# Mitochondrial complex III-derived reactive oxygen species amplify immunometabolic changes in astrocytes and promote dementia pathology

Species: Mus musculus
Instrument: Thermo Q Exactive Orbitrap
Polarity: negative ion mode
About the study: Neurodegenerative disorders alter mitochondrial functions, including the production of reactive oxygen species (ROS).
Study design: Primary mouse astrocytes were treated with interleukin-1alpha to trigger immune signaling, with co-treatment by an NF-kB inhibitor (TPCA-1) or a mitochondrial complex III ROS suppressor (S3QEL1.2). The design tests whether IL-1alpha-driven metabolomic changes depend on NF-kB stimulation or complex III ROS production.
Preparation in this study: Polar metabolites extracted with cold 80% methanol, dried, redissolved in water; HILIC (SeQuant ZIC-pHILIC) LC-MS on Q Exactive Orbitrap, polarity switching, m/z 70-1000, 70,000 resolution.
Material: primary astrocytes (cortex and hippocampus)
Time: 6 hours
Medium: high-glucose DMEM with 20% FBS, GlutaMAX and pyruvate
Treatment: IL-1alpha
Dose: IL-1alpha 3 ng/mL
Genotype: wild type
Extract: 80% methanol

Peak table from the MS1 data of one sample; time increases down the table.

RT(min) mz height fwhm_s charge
11.00 216.067 2.7e5 8 -
11.00 360.087 2.4e5 12 1
11.00 172.830 1.2e5 16 -
11.00 346.055 8.6e4 19 -
11.00 292.084 7.1e4 11 -
11.00 326.979 6.6e4 6 -
11.00 204.033 6.0e4 11 -
11.00 664.116 5.8e4 6 -
11.00 175.085 5.3e4 10 -
11.00 128.040 3.8e4 10 -
11.00 145.014 3.5e4 23 -
11.02 132.954 2.8e5 17 -
11.02 170.833 2.2e5 17 -
11.02 168.836 1.3e5 16 -
11.02 284.098 1.2e5 11 -
11.02 397.114 9.6e4 8 -
11.02 157.062 8.7e4 83 -
11.02 239.115 6.9e4 13 -
11.02 203.092 6.6e4 24 -
11.02 131.957 4.6e4 13 -
11.02 455.073 3.6e4 5 -
11.02 89.007 3.3e4 23 -
11.04 212.062 2.3e5 12 -
11.04 196.061 4.0e4 23 -
11.04 180.975 2.9e4 17 -
11.06 381.023 6.3e4 7 -
11.06 275.993 6.3e4 10 -
11.06 189.077 6.2e4 24 -
11.06 213.099 5.0e4 10 -
11.06 383.021 4.8e4 7 -
11.06 254.012 4.2e4 8 -
11.06 304.086 3.2e4 6 -
11.06 423.029 3.1e4 8 -
11.06 200.056 2.7e4 7 -
11.08 178.978 2.8e5 44 -
11.08 132.900 1.3e5 22 -
11.08 459.060 1.3e5 10 -
11.08 280.035 1.2e5 13 -
11.08 299.099 1.1e5 13 -
11.08 461.056 6.9e4 11 -
11.08 167.836 5.7e4 12 -
11.08 439.074 5.0e4 8 -
11.08 134.897 4.9e4 10 -
11.08 222.002 3.8e4 12 -
11.08 311.958 3.6e4 5 -
11.10 234.975 2.6e5 5 -
11.10 134.865 2.3e5 8 -
11.10 153.868 1.7e5 6 -
11.10 136.863 1.3e5 8 -
11.10 155.865 9.4e4 6 -
11.10 216.099 8.2e4 10 -
11.10 437.078 7.7e4 8 -
11.10 138.031 7.0e4 30 -
11.10 118.969 6.6e4 29 -
11.10 139.999 6.3e4 37 -
11.10 169.834 6.2e4 8 -
11.10 242.052 4.6e4 8 -
11.10 277.991 4.4e4 10 -
11.10 136.015 3.9e4 22 -
11.10 166.014 2.8e4 12 -
11.12 78.959 2.3e5 7 -
11.12 166.051 5.7e4 80 -
11.12 620.143 4.6e4 6 -
11.14 401.101 2.9e5 10 1
11.14 345.141 1.0e5 13 -
11.14 171.020 8.9e4 100 -
11.14 642.125 4.5e4 8 -
11.14 227.014 4.2e4 25 -
11.14 182.058 3.7e4 10 -
11.14 179.035 3.7e4 48 -
11.14 377.112 3.6e4 12 -
11.14 251.113 3.5e4 12 -
11.14 199.072 3.5e4 18 -
11.14 171.077 3.3e4 11 -
11.14 148.044 3.0e4 12 -
11.14 181.025 2.5e4 22 -
11.16 228.064 3.4e5 11 -
11.16 286.104 2.1e5 10 -
11.16 122.985 1.9e5 14 -
11.16 175.061 1.6e5 11 -
11.16 116.972 1.6e5 38 -
11.16 243.098 1.4e5 13 -
11.16 584.166 9.2e4 8 -
11.16 287.101 9.1e4 11 -
11.16 356.103 6.6e4 19 -
11.16 547.101 6.0e4 12 -
11.16 133.052 5.2e4 45 -
11.16 187.061 5.0e4 20 -
11.16 334.125 5.0e4 19 -
11.16 169.040 3.9e4 10 -
11.16 243.077 3.4e4 8 -
11.18 154.027 3.1e5 13 -
11.18 425.145 1.0e5 10 -
11.18 205.071 7.5e4 18 -
11.18 708.184 7.5e4 7 -
11.18 149.024 6.7e4 32 -
11.18 130.014 5.7e4 16 -
11.18 354.053 5.6e4 10 -
11.18 360.046 5.1e4 6 -
11.18 672.208 5.1e4 7 -
11.18 891.248 4.9e4 5 -
11.18 244.059 4.9e4 8 -
11.18 525.118 4.7e4 5 -
11.18 112.922 4.7e4 11 -
11.18 149.060 3.5e4 10 -
11.18 183.041 3.3e4 16 -
11.18 150.002 3.0e4 6 -
11.22 136.040 9.4e4 92 -
11.22 180.059 5.0e4 17 -
11.24 796.226 3.3e5 11 1
11.24 306.100 2.1e5 18 -
11.24 364.022 1.1e5 12 -
11.24 232.082 5.1e4 8 -
11.24 366.019 4.7e4 10 -
11.26 159.066 1.6e5 41 -
11.26 818.203 1.2e5 10 1
11.26 333.059 1.1e5 20 -
11.26 230.022 8.9e4 14 -
11.26 511.124 8.8e4 14 -
11.26 138.030 8.1e4 5 -
11.26 151.051 7.3e4 93 -
11.26 426.161 6.9e4 13 -
11.26 185.082 6.6e4 91 -
11.26 386.016 5.9e4 7 -
11.26 176.035 5.5e4 42 -
11.26 165.067 5.1e4 42 -
11.26 172.098 4.8e4 52 -
11.28 76.521 2.7e5 17 -
11.28 121.031 7.8e4 65 -
11.28 254.078 5.0e4 14 -
11.28 135.020 4.9e4 60 -
11.28 123.028 4.2e4 52 -
11.28 210.088 3.2e4 10 -
11.28 103.004 2.7e4 12 -
11.30 635.140 3.2e5 11 1
11.30 74.025 3.1e5 8 -
11.30 406.001 2.0e5 10 -
11.30 404.052 1.9e5 16 -
11.30 611.198 1.5e5 11 -
11.30 388.066 1.3e5 12 -
11.30 283.264 1.1e5 75 -
11.30 555.115 9.4e4 11 -
11.30 94.972 8.8e4 43 -
11.30 277.050 8.8e4 7 -
11.30 241.012 8.1e4 18 -
11.30 156.998 7.0e4 5 -
11.30 203.056 6.3e4 14 -
11.30 131.071 6.3e4 79 -
11.30 548.095 6.1e4 5 -
11.30 386.002 5.8e4 11 -
11.30 388.000 5.6e4 11 -
11.30 341.109 5.0e4 18 -
11.30 216.013 4.8e4 81 -
11.30 636.126 4.7e4 10 -
11.30 587.118 4.5e4 14 -
11.30 178.044 4.2e4 7 -
11.30 401.129 3.8e4 18 -
11.30 325.990 3.4e4 10 -
11.30 148.040 3.3e4 7 -
11.30 195.041 3.2e4 11 -
11.32 298.028 3.6e4 10 -
11.32 193.072 3.5e4 12 -
11.34 633.179 4.4e4 8 -
11.34 163.015 4.1e4 54 -
11.36 160.061 3.0e5 4 -
11.36 137.024 2.2e5 98 -
11.36 231.006 6.0e4 12 -
11.36 233.154 5.6e4 10 -
11.36 260.088 5.3e4 10 -
11.36 142.025 5.0e4 28 -
11.36 178.051 4.5e4 13 -
11.36 157.014 4.3e4 26 -
11.36 150.056 4.1e4 17 -
11.36 658.164 3.7e4 6 -
11.36 153.055 3.3e4 17 -
11.36 85.004 3.0e4 17 -
11.36 221.103 2.5e4 7 -
11.38 135.045 3.6e5 402 1
11.38 111.020 3.1e5 404 -
11.38 146.025 1.9e5 36 -
11.38 123.020 1.7e5 88 -
11.38 100.004 1.5e5 100 -
11.38 123.902 1.4e5 19 -
11.38 106.041 1.3e5 7 -
11.38 162.019 1.2e5 110 -
11.38 147.020 1.0e5 40 -
11.38 554.175 9.9e4 11 -
11.38 154.051 8.4e4 30 -
11.38 305.099 8.3e4 6 -
11.38 97.041 8.0e4 73 -
11.38 165.055 6.9e4 70 -
11.38 114.936 6.7e4 29 -
11.38 126.056 6.3e4 23 -
11.38 405.055 5.9e4 12 -
11.38 430.159 5.8e4 12 -
11.38 205.989 5.5e4 8 -
11.38 344.032 5.2e4 24 -
11.38 377.001 5.2e4 6 -
11.38 334.070 4.9e4 10 -
11.38 197.045 4.8e4 8 -
11.38 185.093 4.6e4 10 -
11.38 155.071 4.4e4 20 -
11.38 219.051 3.7e4 21 -
11.38 283.029 3.7e4 13 -
11.40 403.059 3.3e5 16 -
11.40 74.025 2.8e5 34 -
11.40 475.097 2.7e5 12 1
11.40 329.111 2.6e5 13 1
11.40 145.050 2.3e5 97 -
11.40 137.986 1.5e5 55 -
11.40 202.072 1.4e5 12 -
11.40 84.951 1.3e5 12 -
11.40 269.075 1.3e5 12 -
11.40 164.071 1.1e5 83 -
11.40 211.001 9.8e4 11 -
11.40 431.090 9.3e4 12 -
11.40 326.096 8.8e4 16 -
11.40 657.111 8.8e4 12 -
11.40 151.040 8.1e4 105 -
11.40 343.090 7.7e4 10 -
11.40 497.094 6.9e4 12 -
11.40 135.971 6.5e4 46 -
11.40 576.158 6.4e4 10 -
11.40 327.076 6.4e4 12 -
11.40 101.061 6.3e4 82 -
11.40 173.082 6.2e4 83 -
11.40 335.074 5.8e4 13 -
11.40 766.106 5.7e4 11 -
11.40 119.025 5.4e4 6 -
11.40 153.019 5.2e4 100 -
11.40 248.090 4.2e4 11 -
11.40 295.093 3.8e4 12 -
11.40 87.045 3.7e4 32 -
11.40 410.049 2.9e4 12 -
11.40 168.066 2.7e4 14 -
11.42 593.143 3.4e5 13 1
11.42 382.550 2.4e5 13 2
11.42 83.025 2.4e5 91 -
11.42 497.079 1.4e5 11 -
11.42 117.056 1.0e5 81 -
11.42 416.115 8.8e4 7 -
11.42 177.078 7.9e4 52 -
11.42 227.960 7.8e4 12 -
11.42 426.035 7.1e4 20 -
11.42 281.124 6.8e4 42 -
11.42 154.027 6.2e4 7 -
11.42 165.030 5.4e4 20 -
11.42 149.035 5.3e4 8 -
11.42 125.900 5.2e4 16 -
11.42 413.080 5.0e4 7 -
11.42 152.046 4.5e4 30 -
11.44 146.037 3.2e5 14 -
11.44 391.020 1.2e5 37 -
11.44 291.027 1.1e5 36 -
11.44 203.991 1.1e5 16 -
11.44 125.044 8.1e4 88 -
11.44 243.044 7.3e4 23 -
11.44 167.046 6.5e4 21 -
11.44 164.035 6.4e4 44 -
11.44 157.025 5.3e4 94 -
11.44 108.045 5.0e4 58 -
11.44 155.010 4.7e4 59 -
11.44 141.067 4.5e4 18 -
11.44 163.040 4.5e4 13 -
11.44 204.033 4.3e4 5 -
11.44 180.030 4.1e4 22 -
11.44 159.102 3.8e4 18 -
11.46 168.027 3.7e5 13 -
11.46 293.099 2.2e5 11 -
11.46 201.981 2.1e5 13 -
11.46 140.035 1.6e5 99 -
11.46 193.035 1.6e5 13 -
11.46 488.161 1.3e5 11 -
11.46 123.056 1.2e5 94 -
11.46 475.112 1.0e5 12 -
11.46 484.103 7.0e4 12 -
11.46 202.029 6.7e4 11 -
11.46 184.970 6.1e4 6 -
11.46 245.077 5.6e4 10 -
11.46 113.061 4.8e4 18 -
11.46 180.066 4.6e4 70 -
11.46 498.133 4.5e4 10 -
11.46 344.076 4.2e4 7 -
11.46 345.070 4.2e4 13 -
11.46 153.066 4.1e4 13 -
11.48 124.007 3.4e5 14 -
11.48 280.103 2.7e5 12 -
11.48 337.050 2.1e5 13 1
11.48 331.055 1.3e5 11 -
11.48 363.097 1.2e5 12 -
11.48 250.019 1.1e5 12 -
11.48 427.156 9.1e4 10 -
11.48 90.028 9.0e4 54 -
11.48 252.000 8.0e4 16 -
11.48 441.098 7.8e4 7 -
11.48 416.128 7.6e4 10 -
11.48 138.031 7.4e4 39 -
11.48 317.056 6.0e4 10 -
11.50 337.062 3.2e5 11 1
11.50 229.082 3.1e5 12 -
11.50 244.022 2.7e5 12 -
11.50 320.011 2.5e5 13 -
11.50 228.049 1.8e5 14 -
11.50 137.035 1.8e5 97 -
11.50 220.028 1.4e5 13 -
11.50 152.002 1.4e5 12 -
11.50 206.001 1.3e5 16 -
11.50 141.030 1.2e5 99 -
11.50 191.056 1.1e5 77 -
11.50 115.076 8.0e4 97 -
11.50 100.040 7.4e4 42 -
11.50 268.049 5.7e4 4 -
11.50 397.988 5.4e4 13 -
11.50 246.971 5.2e4 7 -
11.50 321.087 5.2e4 17 -
11.50 615.125 4.5e4 8 -
11.50 468.010 4.3e4 11 -
11.50 455.081 4.3e4 6 -
11.50 206.012 4.1e4 7 -
11.50 469.125 3.8e4 5 -
11.52 196.028 1.8e5 13 -
11.52 153.030 1.7e5 418 -
11.52 146.059 1.5e5 14 -
11.52 455.095 1.2e5 8 -
11.52 128.040 1.1e5 12 -
11.52 156.066 1.0e5 87 -
11.52 167.035 8.3e4 75 -
11.52 207.051 8.0e4 43 -
11.52 364.035 7.9e4 27 -
11.52 327.996 6.8e4 7 -
11.52 173.045 6.3e4 44 -
11.52 138.056 5.0e4 8 -
11.52 214.072 4.2e4 8 -
11.52 248.023 3.9e4 16 -
11.52 172.061 3.7e4 25 -
11.52 243.029 2.7e4 10 -
11.54 329.083 3.2e5 10 1
11.54 329.096 3.2e5 8 1
11.54 161.058 6.4e4 12 -
11.54 322.114 6.3e4 6 -
11.54 275.088 6.0e4 12 -
11.54 202.018 5.0e4 5 -
11.54 129.032 4.9e4 13 -
11.54 450.172 4.2e4 8 -
11.54 359.044 3.9e4 11 -
11.54 192.033 3.7e4 10 -
11.54 343.126 3.6e4 8 -
11.54 141.092 2.8e4 10 -
11.56 351.066 1.8e5 10 -
11.56 146.093 1.7e5 11 -
11.56 258.038 1.7e5 12 -
11.56 351.078 1.6e5 8 -
11.56 257.078 1.2e5 11 -
11.56 181.072 4.7e4 82 -
11.56 344.018 4.0e4 8 -
11.56 135.050 3.4e4 16 -
11.56 449.042 3.2e4 11 -
11.56 155.035 3.2e4 6 -
11.58 280.020 1.1e5 12 -
11.58 343.099 6.1e4 6 -
11.58 365.093 4.8e4 6 -
11.58 112.922 3.1e4 7 -
11.60 120.038 1.6e5 398 -
11.60 160.068 1.5e5 12 -
11.60 160.056 1.2e5 8 -
11.60 343.111 5.6e4 5 -
11.60 89.044 5.0e4 17 -
11.60 427.060 4.7e4 7 -
11.60 80.975 2.7e4 8 -
11.62 132.024 3.5e5 11 -
11.62 132.022 2.2e5 5 -
11.62 182.043 2.2e5 11 -
11.62 272.054 2.0e5 11 -
11.62 218.020 1.1e5 10 -
11.62 259.986 1.1e5 12 -
11.62 259.057 9.5e4 11 -
11.62 294.083 9.3e4 10 -
11.62 197.986 7.5e4 8 -
11.62 413.045 7.0e4 8 -
11.62 441.078 5.9e4 10 -
11.62 866.351 5.8e4 18 2
11.62 286.104 5.7e4 8 -
11.62 365.081 5.4e4 7 -
11.62 307.151 5.2e4 15 -
11.62 215.996 4.8e4 10 -
11.62 150.019 4.3e4 37 -
11.62 279.083 3.8e4 7 -
11.62 97.029 3.8e4 46 -
11.62 121.041 3.7e4 41 -
11.62 189.040 3.4e4 14 -
11.62 317.039 3.1e4 8 -
11.64 301.052 2.0e5 14 1
11.64 144.066 1.6e5 57 -
11.64 71.014 1.2e5 39 -
11.64 323.046 8.1e4 7 -
11.64 302.099 7.2e4 12 -
11.64 547.120 5.8e4 10 -
11.64 235.953 4.0e4 10 -
11.64 204.026 3.6e4 18 -
11.64 271.105 3.4e4 8 -
